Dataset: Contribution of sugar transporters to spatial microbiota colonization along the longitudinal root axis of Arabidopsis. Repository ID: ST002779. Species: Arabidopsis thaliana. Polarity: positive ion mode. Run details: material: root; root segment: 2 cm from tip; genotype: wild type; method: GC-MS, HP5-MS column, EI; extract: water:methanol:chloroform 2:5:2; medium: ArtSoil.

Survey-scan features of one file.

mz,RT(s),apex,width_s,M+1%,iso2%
69.037,1190,2.6e4,2,-,-
435.210,1190,2.6e4,2,-,-
259.126,1190,2.5e4,2,19,13
203.099,1190,2.5e4,2,-,-
227.139,1190,2.5e4,2,-,-
130.072,1190,2.0e4,2,-,-
241.119,1190,2.0e4,2,-,-
306.162,1190,2.0e4,2,-,-
293.154,1190,1.8e4,2,27,-
109.035,1190,1.8e4,2,10,36
89.046,1190,1.8e4,2,10,-
317.160,1190,1.7e4,2,-,-
153.080,1190,1.6e4,2,-,-
255.101,1190,1.5e4,2,-,-
75.034,1191,1.2e5,3,-,-
221.097,1191,7.5e4,2,20,12
183.060,1191,2.1e4,2,14,28
355.088,1191,5.6e4,2,35,25
429.111,1191,5.2e4,2,43,30
281.066,1191,4.4e4,2,24,18
341.036,1191,1.6e4,2,35,24
221.096,1214,1.6e4,2,24,13
191.102,1228,2.9e4,2,20,9
217.117,1228,1.6e4,2,24,10
361.187,1228,8.7e4,2,30,14
361.186,1233,1.7e4,2,28,16
204.110,1233,1.6e4,2,24,9
429.111,1238,3.2e4,2,45,32
221.096,1238,2.4e4,2,24,13
281.066,1238,3.7e4,2,26,19
355.089,1238,3.6e4,2,34,21
429.111,1281,2.4e4,2,41,29
355.089,1282,2.8e4,2,37,25
221.096,1282,1.9e4,2,25,-
217.118,1291,1.5e4,2,-,-
221.096,1304,1.9e4,3,24,15
324.174,1310,1.6e4,2,29,10
204.110,1313,2.0e5,2,19,8
73.051,1313,7.4e4,2,8,-
191.101,1313,3.0e4,2,17,9
217.118,1313,3.0e4,2,25,11
355.089,1322,2.6e4,2,34,22
429.111,1322,2.1e4,3,43,33
221.096,1323,1.6e4,2,25,15
361.188,1324,3.1e4,2,29,15
355.089,1365,1.8e4,3,33,23
429.112,1365,1.6e4,3,39,28
129.079,1390,1.8e4,2,18,28
343.354,1390,1.7e4,2,27,-
382.379,1390,2.5e4,2,31,6
394.381,1401,2.7e4,2,35,6
83.090,1401,3.4e4,2,9,-
394.380,1401,2.9e4,2,33,6
484.435,1401,2.8e4,2,39,12
129.079,1401,2.3e4,2,17,-
255.224,1401,2.1e4,2,22,-
81.074,1401,1.8e4,2,11,-
396.396,1424,1.3e5,2,31,5
357.369,1424,8.3e4,2,25,4
129.079,1424,7.8e4,2,17,-
73.051,1424,7.3e4,3,9,-
486.450,1424,6.9e4,2,35,10
381.371,1424,4.6e4,2,32,6
95.090,1424,3.7e4,2,10,-
145.108,1424,3.3e4,2,-,-
121.107,1424,3.2e4,2,17,-
105.075,1424,3.1e4,2,-,-
119.091,1424,3.0e4,2,-,-
81.074,1424,2.9e4,2,12,-
147.119,1424,2.8e4,2,-,-
255.224,1424,2.7e4,2,24,6
107.091,1424,2.7e4,2,-,-
356.361,1424,2.6e4,2,-,-
91.059,1424,2.5e4,2,-,-
159.125,1424,2.2e4,2,-,-
93.074,1424,2.2e4,2,-,-
133.107,1424,2.1e4,2,-,-
131.091,1424,2.0e4,2,-,-
161.140,1424,2.0e4,2,-,-
109.107,1424,2.0e4,2,13,-
160.132,1424,1.8e4,2,-,-
143.094,1424,1.7e4,2,-,-
135.123,1424,1.7e4,2,-,-
163.156,1424,1.7e4,2,14,-
275.287,1424,1.6e4,2,23,-
69.073,1424,1.6e4,2,9,-
471.425,1424,1.6e4,2,38,12
213.174,1424,1.5e4,2,-,-
67.058,1425,1.5e4,2,8,-
